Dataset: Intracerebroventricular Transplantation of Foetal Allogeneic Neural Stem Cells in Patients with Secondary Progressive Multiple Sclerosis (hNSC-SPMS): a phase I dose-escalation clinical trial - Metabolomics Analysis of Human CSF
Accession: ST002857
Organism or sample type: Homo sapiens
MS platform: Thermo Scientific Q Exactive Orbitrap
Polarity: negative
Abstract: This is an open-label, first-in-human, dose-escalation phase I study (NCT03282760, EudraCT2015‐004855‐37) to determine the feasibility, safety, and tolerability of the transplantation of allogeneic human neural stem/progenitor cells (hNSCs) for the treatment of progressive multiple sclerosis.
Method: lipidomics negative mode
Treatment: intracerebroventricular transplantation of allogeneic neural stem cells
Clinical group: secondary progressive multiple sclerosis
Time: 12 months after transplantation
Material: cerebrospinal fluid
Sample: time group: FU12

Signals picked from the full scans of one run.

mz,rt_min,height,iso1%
324.9221,0.26,1.6e5,-
540.6287,0.26,1.6e5,-
354.7985,0.26,1.5e5,-
205.0172,0.26,1.5e5,-
344.9038,0.26,1.5e5,-
612.6756,0.26,1.5e5,-
508.7113,0.26,1.5e5,-
734.7795,0.26,1.4e5,-
644.5923,0.26,1.4e5,-
530.6728,0.26,1.4e5,-
710.7343,0.26,1.4e5,-
426.7083,0.26,1.4e5,-
640.5979,0.26,1.4e5,-
300.8776,0.26,1.3e5,-
482.6701,0.26,1.3e5,-
506.7143,0.26,1.3e5,-
544.6224,0.26,1.3e5,-
546.6445,0.26,1.3e5,-
332.8383,0.26,1.3e5,-
666.5569,0.26,1.2e5,-
570.6895,0.26,1.2e5,-
215.0326,0.28,1.1e7,6
338.9376,0.28,3.5e6,6
256.9344,0.28,1.9e6,5
420.9410,0.28,1.7e6,10
396.8963,0.28,1.2e6,-
478.8996,0.28,9.4e5,-
480.8966,0.28,9.1e5,-
560.9029,0.28,9.0e5,12
536.8584,0.28,7.5e5,-
620.8587,0.28,6.4e5,-
250.8350,0.28,5.9e5,-
618.8618,0.28,5.5e5,-
174.9303,0.28,5.4e5,-
598.8113,0.28,4.9e5,-
678.8176,0.28,4.7e5,-
702.8622,0.28,3.8e5,-
676.8205,0.28,3.4e5,-
176.9274,0.28,3.4e5,-
700.8652,0.28,3.3e5,-
342.9316,0.28,3.2e5,-
680.8146,0.28,3.2e5,-
736.7764,0.28,2.9e5,-
622.8559,0.28,2.9e5,-
596.7311,0.28,2.8e5,-
252.8321,0.28,2.7e5,-
217.0480,0.28,2.6e5,-
564.8970,0.28,2.5e5,-
760.8207,0.28,2.5e5,-
622.7724,0.28,2.3e5,-
560.8195,0.28,2.2e5,-
738.7735,0.28,2.2e5,-
538.7722,0.28,2.2e5,-
472.8000,0.28,2.1e5,-
260.9286,0.28,2.1e5,-
598.7283,0.28,2.0e5,-
414.8417,0.28,1.9e5,-
494.8477,0.28,1.8e5,-
424.9345,0.28,1.8e5,-
758.8237,0.28,1.8e5,-
600.8098,0.28,1.8e5,-
392.9931,0.28,1.7e5,-
762.8183,0.28,1.7e5,-
678.7346,0.28,1.7e5,-
654.6901,0.28,1.6e5,-
554.8034,0.28,1.6e5,-
594.7343,0.28,1.5e5,-
632.6422,0.28,1.4e5,-
498.8419,0.28,1.4e5,-
796.7321,0.28,1.4e5,-
530.7588,0.28,1.4e5,-
474.7972,0.28,1.4e5,-
412.8444,0.28,1.4e5,-
576.6806,0.28,1.4e5,-
680.7318,0.28,1.3e5,-
310.9897,0.28,1.2e5,-
502.9442,0.30,1.3e6,15
198.9751,0.30,1.2e6,-
584.9474,0.30,9.8e5,14
269.0883,0.30,9.4e5,-
179.0555,0.30,9.3e5,-
296.9271,0.30,8.2e5,-
272.8827,0.30,6.0e5,-
298.9241,0.30,5.8e5,-
642.9064,0.30,5.5e5,-
274.8798,0.30,5.5e5,-
378.9304,0.30,5.0e5,-
644.9034,0.30,4.8e5,-
460.9338,0.30,4.6e5,-
200.9722,0.30,4.0e5,-
586.8613,0.30,3.9e5,-
644.8202,0.30,3.4e5,-
462.9306,0.30,3.3e5,-
724.9095,0.30,3.3e5,-
438.8861,0.30,3.2e5,-
620.7759,0.30,3.2e5,-
380.9273,0.30,3.1e5,-
518.8922,0.30,3.1e5,-
436.8890,0.30,3.1e5,-
520.8892,0.30,3.0e5,-
642.8234,0.30,2.9e5,-
562.8167,0.30,2.9e5,-
496.8448,0.30,2.8e5,-
726.9068,0.30,2.5e5,-
227.0648,0.30,2.5e5,-
422.8549,0.30,2.3e5,-
702.7793,0.30,2.1e5,-
356.8830,0.30,2.1e5,-
354.8859,0.30,2.1e5,-
340.8514,0.30,1.9e5,-
704.8596,0.30,1.9e5,-
480.8135,0.30,1.9e5,-
276.8766,0.30,1.8e5,-
646.8175,0.30,1.8e5,-
618.7785,0.30,1.8e5,-
784.8655,0.30,1.8e5,-
760.7385,0.30,1.7e5,-
564.8135,0.30,1.6e5,-
646.9010,0.30,1.6e5,-
316.8069,0.30,1.5e5,-
161.0447,0.30,1.5e5,-
578.8485,0.30,1.5e5,-
536.7753,0.30,1.4e5,-
682.8136,0.30,1.4e5,-
704.7766,0.30,1.4e5,-
578.7637,0.30,1.4e5,-
470.8028,0.30,1.4e5,-
602.8093,0.30,1.4e5,-
782.8679,0.30,1.3e5,-
540.7693,0.30,1.3e5,-
478.8162,0.30,1.3e5,-
762.7352,0.30,1.2e5,-
362.9823,0.32,3.8e6,9
280.9790,0.32,3.3e6,7
444.9854,0.32,2.4e6,12
526.9885,0.32,1.7e6,13
320.9715,0.32,1.1e6,-
402.9747,0.32,7.9e5,-
171.0268,0.32,6.2e5,-
526.9054,0.32,5.7e5,-
666.9508,0.32,5.6e5,-
181.0712,0.32,5.5e5,-
666.8681,0.32,4.1e5,-
584.8644,0.32,4.0e5,-
528.9023,0.32,3.9e5,-
444.9022,0.32,3.5e5,-
668.9480,0.32,3.5e5,-
668.8647,0.32,3.4e5,-
322.9685,0.32,3.2e5,-
542.9366,0.32,3.0e5,-
502.8611,0.32,2.9e5,-
504.8582,0.32,2.8e5,-
726.8238,0.32,2.6e5,-
238.9681,0.32,2.6e5,-
750.8678,0.32,2.5e5,-
364.8957,0.32,2.4e5,-
486.9746,0.32,2.2e5,-
151.0603,0.32,2.2e5,-
624.8555,0.32,1.9e5,-
750.9512,0.32,1.8e5,-
724.8269,0.32,1.8e5,-
335.0343,0.32,1.8e5,-
544.9339,0.32,1.8e5,-
348.9666,0.32,1.6e5,-
542.8521,0.32,1.6e5,-
626.8540,0.32,1.5e5,-
784.7826,0.32,1.5e5,-
808.8279,0.32,1.5e5,-
163.0603,0.32,1.4e5,-
806.9127,0.32,1.4e5,-
282.8927,0.32,1.4e5,-
258.8481,0.32,1.4e5,-
706.8601,0.32,1.4e5,-
808.9095,0.32,1.3e5,-
624.9396,0.32,1.2e5,-
256.8511,0.32,1.2e5,-
588.8583,0.32,1.2e5,-
499.0406,0.32,1.2e5,-
141.0159,0.34,1.3e7,4
305.0234,0.34,7.7e6,8
387.0266,0.34,7.5e6,11
469.0296,0.34,4.5e6,12
223.0200,0.34,4.0e6,5
551.0330,0.34,2.7e6,15
345.0159,0.34,1.8e6,8
633.0362,0.34,1.7e6,16
427.0189,0.34,1.4e6,12
608.9919,0.34,1.2e6,17
509.0221,0.34,1.1e6,12
632.9530,0.34,9.0e5,15
715.0395,0.34,7.7e5,21
263.0127,0.34,7.6e5,-
484.9779,0.34,7.2e5,-
690.9950,0.34,7.2e5,17
714.9564,0.34,7.2e5,-
468.9464,0.34,7.0e5,10
608.9090,0.34,6.3e5,-
690.9120,0.34,5.9e5,13
591.0255,0.34,4.4e5,14
610.9056,0.34,4.1e5,-
772.9155,0.34,3.8e5,-
566.9810,0.34,3.7e5,-
772.9980,0.34,3.5e5,-
373.0108,0.34,3.3e5,-
748.9537,0.34,3.0e5,-
797.0422,0.34,2.9e5,-
181.0087,0.34,2.9e5,-
404.9713,0.34,2.5e5,-
417.0374,0.34,2.4e5,-
748.8713,0.34,2.4e5,-
854.9186,0.34,2.4e5,-
446.8992,0.34,2.3e5,-
716.9539,0.34,2.3e5,-
830.8743,0.34,2.2e5,-
566.8976,0.34,2.2e5,-
648.9007,0.34,2.2e5,-
774.9127,0.34,2.0e5,-
832.8718,0.34,2.0e5,-
855.0013,0.34,2.0e5,-
830.9569,0.34,1.9e5,-
730.9031,0.34,1.8e5,-
856.9159,0.34,1.6e5,-
673.0288,0.34,1.5e5,-
484.8944,0.34,1.5e5,-
936.9216,0.34,1.4e5,-
542.9621,0.34,1.4e5,-
568.8948,0.34,1.4e5,-
648.9841,0.34,1.4e5,-
624.9655,0.34,1.4e5,-
650.8984,0.34,1.3e5,-
544.8508,0.34,1.3e5,-
879.0458,0.34,1.3e5,-
460.9589,0.34,1.3e5,-
378.9561,0.34,1.3e5,-
568.9778,0.34,1.2e5,-
512.9725,0.34,1.2e5,-
574.9941,0.36,1.1e6,14
492.9909,0.36,1.1e6,12
656.9975,0.36,9.9e5,17
386.9434,0.36,9.8e5,-
550.9498,0.36,9.3e5,13
739.0007,0.36,5.9e5,-
796.9598,0.36,4.3e5,-
821.0039,0.36,4.0e5,19
590.9422,0.36,3.3e5,18
696.9898,0.36,3.0e5,15
508.9389,0.36,3.0e5,-
291.0078,0.36,3.0e5,-
388.9402,0.36,2.9e5,-
878.9627,0.36,2.5e5,-
672.9452,0.36,2.4e5,-
455.0140,0.36,2.3e5,-
567.0066,0.36,2.2e5,-
485.0036,0.36,1.9e5,-
403.0002,0.36,1.8e5,-
754.9465,0.36,1.8e5,-
537.0170,0.36,1.8e5,-
798.9569,0.36,1.7e5,-
306.9371,0.36,1.6e5,-
209.0039,0.36,1.4e5,-
566.9233,0.36,1.3e5,-
648.9269,0.36,1.3e5,-
960.9654,0.36,1.3e5,-
649.0099,0.36,1.2e5,-
619.0201,0.36,1.2e5,-
410.9876,0.38,1.7e6,11
328.9845,0.38,1.1e6,8
246.9812,0.38,7.9e5,-
614.9865,0.38,4.0e5,16
532.9833,0.38,3.3e5,17
450.9802,0.38,3.1e5,-
368.9770,0.38,2.5e5,-
222.9365,0.38,2.3e5,-
225.0073,0.38,2.2e5,-
426.9358,0.38,2.1e5,-
590.9678,0.38,2.0e5,-
903.0066,0.38,1.8e5,-
127.0001,0.38,1.8e5,-
778.9928,0.38,1.5e5,-
344.9327,0.38,1.4e5,-
680.9586,0.38,1.4e5,-
656.9147,0.38,1.3e5,-
672.9714,0.38,1.3e5,-
598.9551,0.38,1.3e5,-
167.0193,0.40,2.7e5,-
286.9740,0.40,1.8e5,-
178.0978,0.40,1.6e5,-
227.0410,0.40,1.5e5,-
396.9717,0.40,1.4e5,-
447.0349,0.41,1.3e5,-
261.0985,0.42,4.7e5,8
365.0317,0.44,1.3e5,24
283.0287,0.49,2.0e5,-
166.0396,0.51,4.2e5,7
150.0081,0.51,2.4e5,5
165.0400,0.52,3.9e6,4
149.0085,0.52,2.3e6,3
241.0388,0.54,2.1e5,-
222.6785,1.12,2.4e5,-
223.3758,1.13,2.8e5,15
222.6826,1.15,1.6e5,-
141.0157,1.32,2.6e5,-
317.0368,1.36,1.0e6,-
318.0361,1.36,2.3e5,7
331.0526,1.36,1.7e5,22
298.0462,1.40,3.6e5,-
297.0470,1.40,1.7e6,-
203.0225,1.40,3.6e5,-
141.0157,1.41,2.5e5,-
167.0190,1.43,1.5e5,-
474.2213,1.44,3.3e5,17
223.0278,1.45,1.5e8,20
239.0593,1.45,5.2e7,-
240.0588,1.45,6.9e6,9
241.0563,1.45,5.5e6,3
226.0241,1.45,1.3e6,12
223.3755,1.45,4.2e5,19
299.0437,1.45,2.3e5,-
438.8276,1.45,2.0e5,-
222.6834,1.45,1.5e5,-
239.4451,1.45,1.4e5,-
314.0780,1.45,1.4e5,-
321.0619,1.45,1.3e5,-
227.0215,1.46,5.1e5,-
222.6782,1.46,3.5e5,-
321.0502,1.46,2.6e5,29
238.6717,1.46,1.3e5,-
201.0249,1.50,2.4e6,11
225.0073,1.58,3.3e5,2
331.0528,1.68,2.9e5,-
314.0788,1.69,2.2e6,-
315.0752,1.69,1.3e6,14
315.0582,1.69,3.7e5,-
473.2181,1.73,1.8e6,31
381.0714,1.76,1.3e5,30
299.0808,1.77,5.9e6,-
300.0803,1.77,8.9e5,10
301.0775,1.77,5.8e5,8
285.0653,1.77,3.8e5,-
167.0192,1.77,3.0e5,3
209.0303,1.78,1.4e5,-
265.1480,1.83,4.1e5,16
235.9735,1.86,1.9e5,-
297.1530,1.87,2.3e5,20
301.0058,1.88,1.3e5,-
371.0660,1.91,1.2e6,25
359.0478,1.91,1.9e5,23
309.1744,1.96,1.3e5,21
165.2608,1.98,1.3e5,-
423.0739,1.98,1.2e5,34
165.0399,1.98,2.8e7,4
166.0395,1.98,2.9e6,6
469.0877,1.98,1.3e5,33
151.0125,1.98,1.2e5,-
141.0158,2.00,2.0e5,-
389.0766,2.01,3.6e7,35
313.0786,2.01,1.8e7,22
297.0471,2.01,1.5e7,-
298.0466,2.01,2.9e6,-
299.0438,2.01,2.0e6,13
449.0976,2.01,1.8e6,30
425.0533,2.01,1.4e6,30
435.0819,2.01,1.3e6,31
449.0435,2.01,9.4e5,28
317.0369,2.01,9.3e5,-
599.0604,2.01,4.8e5,42
671.0999,2.01,4.5e5,54
393.0691,2.01,4.0e5,17
471.0800,2.01,2.8e5,29
377.0040,2.01,2.5e5,25
521.0827,2.01,2.4e5,50
318.0359,2.01,1.6e5,-
505.0517,2.01,1.5e5,32
135.0470,2.01,1.5e5,10
311.1688,2.03,6.8e5,19
205.1592,2.05,1.5e5,14
199.1697,2.10,1.5e5,17
293.1795,2.14,1.9e5,21
325.1844,2.16,6.4e5,21
403.0921,2.18,4.1e6,28
158.9745,2.19,2.0e5,-
361.2597,2.19,1.7e5,26
166.0864,2.20,2.2e5,-
241.0629,2.22,5.6e5,-
227.0217,2.22,4.9e5,-
222.6834,2.22,3.3e5,-
497.0930,2.22,3.3e5,45
321.0503,2.22,3.1e5,-
239.4457,2.22,2.1e5,-
243.0532,2.22,1.4e5,-
227.0287,2.22,1.3e5,-
242.0609,2.22,1.2e5,-
223.3761,2.23,6.7e5,-
283.0857,2.23,1.3e5,-
240.0636,2.24,5.5e5,-
149.1991,2.24,1.2e5,-
222.6781,2.25,3.6e5,-
373.0993,2.25,1.5e5,26
165.2614,2.25,1.5e5,-
433.3170,2.25,1.5e5,24
